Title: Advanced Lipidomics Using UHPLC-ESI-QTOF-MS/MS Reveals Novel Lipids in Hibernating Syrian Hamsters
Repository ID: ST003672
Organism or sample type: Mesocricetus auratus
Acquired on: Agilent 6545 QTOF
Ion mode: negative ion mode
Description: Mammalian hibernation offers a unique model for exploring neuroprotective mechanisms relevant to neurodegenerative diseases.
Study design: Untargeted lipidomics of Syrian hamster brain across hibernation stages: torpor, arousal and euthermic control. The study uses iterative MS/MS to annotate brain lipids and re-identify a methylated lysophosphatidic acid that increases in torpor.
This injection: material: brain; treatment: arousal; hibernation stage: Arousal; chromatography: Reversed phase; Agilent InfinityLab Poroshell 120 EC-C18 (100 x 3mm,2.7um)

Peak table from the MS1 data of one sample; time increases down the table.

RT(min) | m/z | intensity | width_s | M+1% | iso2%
7.27 | 818.533 | 1.3e3 | 6 | - | -
7.27 | 393.373 | 1.2e3 | 10 | - | -
7.27 | 1266.522 | 1.1e3 | 6 | 62 | -
7.27 | 452.356 | 9.6e2 | 7 | - | -
7.27 | 1226.509 | 7.5e2 | 7 | 75 | -
7.27 | 1045.460 | 7.1e2 | 7 | - | -
7.27 | 470.301 | 6.9e2 | 13 | - | -
7.28 | 466.309 | 3.9e3 | 11 | - | -
7.28 | 127.054 | 2.4e3 | 17 | - | -
7.28 | 1184.521 | 2.4e3 | 6 | 61 | -
7.28 | 581.394 | 1.8e3 | 12 | 36 | -
7.28 | 803.562 | 1.5e3 | 4 | 57 | 27
7.28 | 419.301 | 1.5e3 | 8 | 46 | -
7.28 | 878.492 | 1.3e3 | 10 | - | -
7.28 | 792.289 | 9.8e2 | 8 | - | -
7.28 | 846.547 | 9.7e2 | 7 | - | -
7.28 | 120.923 | 8.3e2 | 8 | - | -
7.28 | 1208.463 | 8.2e2 | 6 | 69 | -
7.28 | 1102.518 | 3.5e3 | 8 | 65 | 27
7.28 | 319.231 | 3.1e3 | 8 | - | -
7.28 | 123.968 | 2.6e3 | 7 | - | -
7.28 | 326.187 | 2.2e3 | 10 | - | -
7.28 | 340.203 | 1.6e3 | 10 | - | -
7.28 | 521.367 | 1.5e3 | 13 | - | -
7.28 | 499.357 | 1.4e3 | 8 | 42 | -
7.28 | 826.582 | 1.3e3 | 4 | 46 | -
7.28 | 327.183 | 8.5e2 | 9 | - | -
7.28 | 535.340 | 7.4e2 | 8 | - | -
7.28 | 1127.464 | 7.0e2 | 6 | - | -
7.29 | 124.966 | 1.8e3 | 8 | - | -
7.29 | 292.203 | 1.8e3 | 7 | - | -
7.29 | 306.218 | 1.4e3 | 9 | - | -
7.29 | 1308.511 | 7.4e2 | 7 | 83 | -
7.29 | 800.589 | 7.0e2 | 7 | - | -
7.30 | 740.567 | 2.5e3 | 7 | 44 | -
7.30 | 1044.457 | 1.1e3 | 7 | - | -
7.30 | 896.501 | 9.8e2 | 10 | 62 | -
7.30 | 294.179 | 9.2e2 | 13 | - | -
7.30 | 628.283 | 8.3e2 | 7 | - | -
7.30 | 941.488 | 7.6e2 | 10 | - | -
7.31 | 911.563 | 1.9e3 | 7 | 66 | 25
7.31 | 710.286 | 1.0e3 | 7 | - | -
7.31 | 134.894 | 9.9e2 | 11 | - | -
7.31 | 759.499 | 8.5e2 | 9 | - | -
7.31 | 1126.459 | 7.8e2 | 8 | - | -
7.32 | 498.360 | 1.2e3 | 12 | - | -
7.32 | 559.354 | 7.4e2 | 10 | - | -
7.32 | 879.495 | 7.2e2 | 9 | - | -
7.33 | 408.283 | 1.5e3 | 56 | - | -
7.33 | 960.493 | 1.0e3 | 10 | 66 | -
7.33 | 568.262 | 7.5e2 | 10 | - | -
7.33 | 832.548 | 3.0e3 | 7 | 48 | -
7.33 | 954.489 | 1.0e3 | 14 | - | -
7.33 | 221.154 | 8.4e2 | 15 | - | -
7.33 | 814.271 | 7.8e2 | 12 | - | -
7.34 | 782.494 | 3.5e3 | 13 | 47 | -
7.34 | 650.266 | 1.3e3 | 8 | - | -
7.34 | 922.523 | 1.2e3 | 13 | 55 | -
7.34 | 914.468 | 8.4e2 | 14 | - | -
7.35 | 511.349 | 3.6e3 | 207 | - | -
7.35 | 942.522 | 1.1e3 | 7 | 46 | -
7.35 | 892.486 | 1.0e3 | 10 | - | -
7.35 | 919.505 | 8.6e2 | 12 | 48 | -
7.36 | 864.498 | 1.8e3 | 12 | 53 | -
7.36 | 964.508 | 1.7e3 | 10 | 48 | -
7.36 | 1046.511 | 8.5e2 | 10 | 52 | -
7.37 | 732.268 | 1.1e3 | 10 | - | -
7.38 | 648.481 | 4.1e3 | 7 | 33 | -
7.38 | 534.488 | 5.3e3 | 6 | 37 | 10
7.38 | 620.504 | 2.6e3 | 8 | 37 | -
7.38 | 150.008 | 1.3e3 | 5 | - | -
7.39 | 1028.580 | 5.3e3 | 7 | - | -
7.39 | 1046.243 | 1.2e3 | 7 | - | -
7.39 | 758.577 | 1.2e3 | 7 | 68 | -
7.39 | 571.468 | 1.2e3 | 7 | - | -
7.39 | 1192.585 | 9.2e2 | 9 | 80 | -
7.40 | 1110.583 | 2.4e3 | 7 | 65 | -
7.40 | 1015.222 | 2.3e3 | 5 | 83 | 104
7.40 | 178.944 | 7.4e2 | 6 | - | -
7.41 | 572.464 | 1.2e3 | 6 | 42 | -
7.41 | 801.468 | 9.4e2 | 7 | 46 | -
7.42 | 1042.241 | 3.5e3 | 6 | 87 | 80
7.42 | 1029.584 | 3.0e3 | 8 | 39 | 14
7.42 | 570.465 | 2.9e3 | 7 | - | -
7.42 | 1047.245 | 8.5e2 | 7 | - | -
7.42 | 185.117 | 7.0e2 | 4 | - | -
7.43 | 905.452 | 1.2e3 | 7 | 70 | -
7.43 | 622.486 | 1.8e3 | 11 | 53 | -
7.43 | 770.514 | 1.6e3 | 6 | 58 | -
7.44 | 855.535 | 7.9e2 | 7 | - | -
7.46 | 1572.897 | 1.1e3 | 7 | 71 | 41
7.47 | 860.543 | 1.6e3 | 10 | - | -
7.47 | 951.601 | 9.0e2 | 7 | - | -
7.47 | 668.523 | 9.0e2 | 7 | 57 | -
7.48 | 396.315 | 7.9e2 | 21 | - | -
7.48 | 744.496 | 7.0e2 | 7 | 60 | -
7.48 | 169.086 | 7.5e2 | 67 | - | -
7.49 | 411.276 | 8.2e2 | 47 | - | -
7.50 | 1175.774 | 1.4e3 | 6 | 84 | 46
7.50 | 821.533 | 1.1e3 | 7 | - | -
7.50 | 727.452 | 9.2e2 | 8 | - | -
7.50 | 870.602 | 8.7e2 | 7 | - | -
7.51 | 1118.570 | 9.3e2 | 10 | 73 | -
7.51 | 817.558 | 7.4e2 | 8 | - | -
7.52 | 1036.567 | 2.3e3 | 8 | 50 | -
7.52 | 831.436 | 9.8e2 | 7 | 43 | -
7.52 | 879.535 | 7.5e2 | 9 | 77 | -
7.53 | 954.565 | 4.8e3 | 7 | 56 | 18
7.53 | 111.004 | 2.7e3 | 81 | - | -
7.53 | 869.598 | 1.5e3 | 7 | - | -
7.53 | 898.558 | 9.0e2 | 11 | 67 | -
7.53 | 894.540 | 8.5e2 | 9 | 51 | -
7.53 | 795.537 | 7.7e2 | 6 | - | -
7.54 | 890.513 | 3.2e3 | 14 | - | -
7.55 | 395.313 | 2.6e3 | 58 | - | -
7.55 | 973.519 | 9.0e2 | 17 | - | -
7.56 | 794.534 | 1.2e3 | 7 | - | -
7.56 | 393.317 | 8.7e2 | 37 | - | -
7.57 | 972.593 | 2.9e3 | 9 | - | -
7.57 | 110.007 | 1.5e3 | 66 | - | -
7.58 | 891.516 | 1.6e3 | 15 | - | -
7.58 | 1054.596 | 1.2e3 | 9 | 86 | 31
7.58 | 972.516 | 1.4e3 | 13 | - | -
7.58 | 719.501 | 1.1e3 | 7 | 64 | -
7.59 | 973.596 | 1.8e3 | 9 | 43 | -
7.60 | 784.549 | 1.2e3 | 6 | 49 | -
7.61 | 501.415 | 4.0e3 | 6 | 31 | -
7.61 | 952.507 | 8.6e2 | 7 | 48 | -
7.61 | 1002.543 | 8.0e2 | 8 | 70 | -
7.62 | 920.540 | 2.0e3 | 8 | 66 | -
7.62 | 848.504 | 9.6e2 | 9 | - | -
7.62 | 820.465 | 9.3e2 | 7 | 54 | 41
7.62 | 556.261 | 8.4e2 | 7 | - | -
7.62 | 908.467 | 7.2e2 | 7 | 58 | -
7.63 | 1090.518 | 1.4e3 | 6 | 61 | 21
7.63 | 884.502 | 1.2e3 | 5 | 45 | -
7.63 | 271.227 | 1.1e3 | 43 | - | -
7.63 | 866.490 | 8.6e2 | 7 | 63 | 39
7.63 | 1008.516 | 2.9e3 | 7 | 49 | 19
7.63 | 638.264 | 1.3e3 | 7 | - | -
7.63 | 823.548 | 7.6e2 | 9 | 50 | -
7.63 | 869.508 | 6.9e2 | 8 | - | -
7.64 | 808.545 | 3.8e3 | 6 | 59 | -
7.64 | 847.491 | 1.2e3 | 9 | - | -
7.64 | 966.507 | 8.6e2 | 7 | - | -
7.64 | 616.282 | 7.9e2 | 7 | - | -
7.64 | 698.286 | 7.6e2 | 6 | - | -
7.65 | 187.060 | 7.1e2 | 40 | - | -
7.66 | 341.268 | 7.6e2 | 36 | - | -
7.67 | 860.485 | 7.7e2 | 8 | - | -
7.68 | 833.513 | 1.0e3 | 19 | - | -
7.70 | 760.545 | 1.1e3 | 6 | - | -
7.70 | 945.561 | 7.0e2 | 8 | - | -
7.71 | 784.593 | 2.5e3 | 9 | 54 | 20
7.71 | 832.509 | 1.9e3 | 18 | - | -
7.71 | 932.572 | 9.9e2 | 8 | 64 | -
7.71 | 626.535 | 9.7e2 | 8 | - | -
7.71 | 509.456 | 7.7e2 | 48 | - | -
7.71 | 882.458 | 7.7e2 | 10 | - | -
7.72 | 981.570 | 7.4e2 | 9 | - | -
7.73 | 811.531 | 3.1e3 | 19 | - | -
7.73 | 688.491 | 2.5e3 | 8 | 47 | 14
7.73 | 1168.586 | 1.3e3 | 9 | 50 | -
7.73 | 1086.583 | 2.8e3 | 9 | 75 | 26
7.73 | 867.575 | 1.1e3 | 8 | - | -
7.74 | 469.300 | 2.4e3 | 70 | - | -
7.74 | 944.559 | 1.2e3 | 7 | - | -
7.74 | 881.452 | 1.2e3 | 10 | - | -
7.74 | 777.467 | 1.1e3 | 9 | 56 | -
7.74 | 925.575 | 1.0e3 | 9 | - | -
7.74 | 724.571 | 9.3e2 | 8 | 49 | -
7.74 | 963.455 | 8.3e2 | 10 | - | -
7.75 | 661.480 | 1.2e3 | 7 | - | -
7.75 | 810.586 | 1.0e3 | 9 | 50 | -
7.76 | 812.536 | 1.2e3 | 13 | - | -
7.76 | 1026.561 | 7.0e2 | 9 | 51 | -
7.77 | 914.512 | 1.1e3 | 18 | 61 | -
7.78 | 620.525 | 4.6e3 | 8 | 41 | -
7.78 | 623.499 | 8.3e2 | 8 | - | -
7.79 | 746.511 | 2.8e3 | 8 | 52 | -
7.79 | 131.034 | 1.5e3 | 47 | - | -
7.79 | 958.589 | 1.0e3 | 7 | 58 | -
7.80 | 873.507 | 1.1e3 | 9 | 55 | -
7.80 | 1117.536 | 7.4e2 | 10 | - | -
7.81 | 910.517 | 8.2e2 | 8 | 71 | -
7.82 | 952.528 | 5.2e3 | 8 | 54 | -
7.82 | 896.521 | 1.7e3 | 9 | 42 | -
7.82 | 614.536 | 8.1e2 | 7 | 53 | -
7.82 | 763.595 | 7.6e2 | 7 | - | -
7.83 | 1034.531 | 2.0e3 | 9 | 56 | -
7.83 | 978.523 | 8.1e2 | 6 | - | -
7.83 | 724.302 | 7.1e2 | 8 | - | -
7.83 | 664.281 | 1.1e3 | 8 | - | -
7.83 | 892.510 | 8.5e2 | 9 | 58 | -
7.84 | 642.299 | 7.4e2 | 8 | - | -
7.85 | 1116.533 | 1.0e3 | 9 | - | -
7.86 | 468.281 | 2.6e3 | 3 | - | -
7.88 | 887.563 | 8.8e2 | 12 | - | -
7.88 | 519.285 | 1.2e3 | 59 | - | -
7.89 | 949.596 | 2.5e3 | 10 | 32 | -
